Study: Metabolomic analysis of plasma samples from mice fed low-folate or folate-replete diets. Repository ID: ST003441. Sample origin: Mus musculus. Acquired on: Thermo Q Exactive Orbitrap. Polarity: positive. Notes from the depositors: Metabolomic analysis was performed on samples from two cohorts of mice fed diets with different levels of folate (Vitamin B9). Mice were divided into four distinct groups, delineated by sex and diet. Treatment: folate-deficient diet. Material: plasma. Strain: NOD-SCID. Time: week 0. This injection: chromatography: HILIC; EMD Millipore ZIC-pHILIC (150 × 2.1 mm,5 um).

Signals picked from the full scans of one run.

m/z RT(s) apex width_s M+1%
289.179 113 7.8e5 15 -
372.237 113 7.6e5 11 -
80.049 113 7.3e5 8 -
272.258 113 7.2e5 13 -
242.175 113 7.2e5 10 -
158.154 113 6.6e5 14 -
263.164 113 6.2e5 9 -
151.148 113 6.0e5 11 -
325.248 113 6.0e5 23 -
211.169 113 6.0e5 9 -
291.195 114 1.4e6 23 -
119.085 114 1.3e6 34 -
313.237 114 1.3e6 17 -
813.681 114 1.3e6 60 73
175.148 114 1.1e6 20 -
329.232 114 9.9e5 13 -
356.243 114 9.2e5 21 -
482.361 114 9.1e5 24 -
217.107 114 8.2e5 8 -
281.139 114 8.1e5 16 -
189.164 114 7.8e5 20 -
427.279 114 6.4e5 20 -
124.083 114 4.9e5 9 -
223.169 115 1.1e6 18 -
272.222 115 1.1e6 8 -
140.107 115 1.1e6 44 -
370.258 115 1.1e6 17 -
137.132 115 9.3e5 20 -
309.206 115 9.2e5 29 -
288.195 115 9.0e5 21 -
280.191 115 8.9e5 18 -
238.216 115 8.8e5 18 -
264.196 115 8.7e5 22 -
302.268 115 7.5e5 11 -
305.222 115 7.4e5 16 -
372.310 115 7.1e5 28 -
368.242 115 6.5e5 23 -
273.185 115 6.4e5 14 -
278.211 115 6.1e5 14 -
266.139 115 5.8e5 9 -
149.132 116 1.4e6 25 -
296.131 116 1.4e6 11 -
274.216 116 1.3e6 21 -
207.174 116 1.3e6 18 -
328.211 116 1.2e6 23 -
321.217 116 1.1e6 20 -
298.201 116 1.0e6 22 -
249.185 116 9.2e5 21 -
352.245 116 9.2e5 18 -
147.117 116 8.3e5 32 -
221.153 116 8.2e5 20 -
163.133 116 8.0e5 7 -
291.215 116 7.3e5 18 -
183.138 116 7.0e5 7 -
181.086 116 6.9e5 6 -
310.201 116 6.7e5 23 -
252.196 116 6.6e5 14 -
256.191 116 6.2e5 20 -
397.269 116 5.3e5 6 -
203.139 117 1.3e6 9 -
251.185 117 1.2e6 8 -
468.308 117 1.2e6 17 -
336.251 117 1.1e6 16 -
304.190 117 7.7e5 20 -
344.206 117 7.6e5 20 -
211.096 117 6.7e5 10 -
331.247 117 6.0e5 6 -
385.269 117 6.0e5 17 -
325.200 117 5.6e5 9 -
496.046 117 4.1e5 5 -
476.306 119 1.4e6 12 -
243.101 119 9.9e5 8 -
508.339 119 9.1e5 23 -
235.133 119 9.1e5 7 -
152.107 119 9.0e5 16 -
383.253 119 7.6e5 22 -
159.117 119 7.3e5 17 -
211.133 119 6.3e5 15 -
307.190 119 5.7e5 13 -
93.070 119 4.5e5 14 -
269.099 120 1.4e6 23 -
258.206 120 1.2e6 9 -
189.123 120 1.1e6 9 -
260.222 120 9.9e5 10 -
265.180 120 8.1e5 22 -
472.290 120 6.2e5 11 -
413.264 121 1.1e6 16 -
323.232 121 1.1e6 18 -
238.180 121 1.1e6 16 -
399.248 121 9.6e5 20 -
370.294 121 9.1e5 14 -
307.209 121 6.8e5 23 -
327.216 122 9.3e5 12 -
173.117 122 8.9e5 9 -
284.185 122 8.2e5 18 -
315.227 122 7.2e5 20 -
202.180 122 7.0e5 8 -
344.279 122 6.4e5 9 -
372.201 122 6.3e5 17 -
991.670 122 6.3e5 14 -
210.112 122 6.2e5 7 -
458.274 122 6.1e5 7 -
175.108 122 5.8e5 6 -
222.185 122 5.6e5 10 -
386.253 122 4.2e5 10 -
110.096 123 1.5e6 7 -
137.096 123 1.2e6 23 -
343.295 123 1.2e6 13 -
512.334 123 1.2e6 14 -
177.127 123 8.8e5 26 -
339.227 123 7.9e5 20 -
330.191 123 7.4e5 10 -
213.148 123 7.0e5 10 -
301.212 123 6.0e5 10 -
500.369 123 5.9e5 7 -
360.201 123 5.7e5 5 -
216.196 124 1.5e6 15 -
208.169 124 1.5e6 7 -
163.148 124 1.2e6 12 -
138.091 124 1.0e6 7 -
181.159 124 9.7e5 6 -
221.165 124 7.4e5 8 -
255.065 124 7.1e5 7 -
209.153 124 6.7e5 10 -
374.217 124 6.5e5 21 -
271.201 125 1.3e6 7 -
193.143 125 1.0e6 6 -
368.227 125 8.8e5 7 -
486.354 125 8.7e5 8 -
271.165 125 6.4e5 8 -
224.164 127 1.4e6 9 -
286.201 127 1.3e6 20 -
356.206 127 1.3e6 20 -
91.075 127 1.2e6 6 -
141.091 127 1.2e6 10 -
268.190 127 1.1e6 17 -
198.112 127 1.0e6 9 -
527.380 127 7.9e5 29 -
326.196 127 7.6e5 9 -
229.191 127 7.4e5 5 -
417.259 127 7.3e5 13 -
123.080 128 1.5e6 10 -
385.232 128 9.3e5 9 -
343.258 128 9.1e5 18 -
107.070 128 8.1e5 9 -
513.365 128 7.4e5 5 -
472.338 128 7.4e5 7 -
83.060 128 6.3e5 72 -
222.149 128 5.4e5 12 -
371.253 129 1.3e6 18 -
462.267 129 1.2e6 7 -
149.096 129 1.2e6 55 -
213.112 129 1.2e6 7 -
235.117 129 1.2e6 3 -
186.112 129 1.2e6 8 -
415.279 129 1.1e6 8 -
135.106 129 1.1e6 12 -
380.255 129 1.0e6 9 -
194.154 129 1.0e6 8 -
270.170 129 9.5e5 15 -
168.102 129 8.7e5 7 -
257.149 129 7.0e5 6 -
603.342 129 7.0e5 9 -
353.243 129 6.4e5 8 -
268.154 129 5.8e5 12 -
364.269 129 5.6e5 14 -
378.248 129 4.7e5 10 -
281.149 129 4.4e5 6 -
299.196 130 1.5e6 10 -
329.206 130 1.5e6 5 -
225.112 130 1.4e6 5 -
272.149 130 1.3e6 6 -
286.164 130 1.3e6 7 -
207.101 130 1.3e6 6 -
403.243 130 1.3e6 6 -
201.112 130 1.3e6 7 -
297.144 130 1.2e6 8 -
228.159 130 1.1e6 7 -
161.096 130 1.1e6 6 -
252.159 130 1.1e6 7 -
192.159 130 1.0e6 6 -
540.365 130 9.7e5 10 -
144.102 130 9.6e5 8 -
329.243 130 9.6e5 6 -
254.139 130 9.5e5 3 -
314.196 130 9.2e5 24 -
355.222 130 8.8e5 18 -
369.274 130 8.7e5 38 -
316.175 130 8.6e5 7 -
332.206 130 8.5e5 16 -
236.164 130 8.0e5 22 -
369.238 130 7.9e5 16 -
290.232 130 7.7e5 8 -
371.217 130 7.4e5 7 -
213.160 130 7.3e5 6 -
215.128 130 7.2e5 10 -
619.162 130 6.9e5 12 -
282.170 130 6.8e5 10 -
215.139 130 6.5e5 6 -
85.065 130 6.4e5 6 -
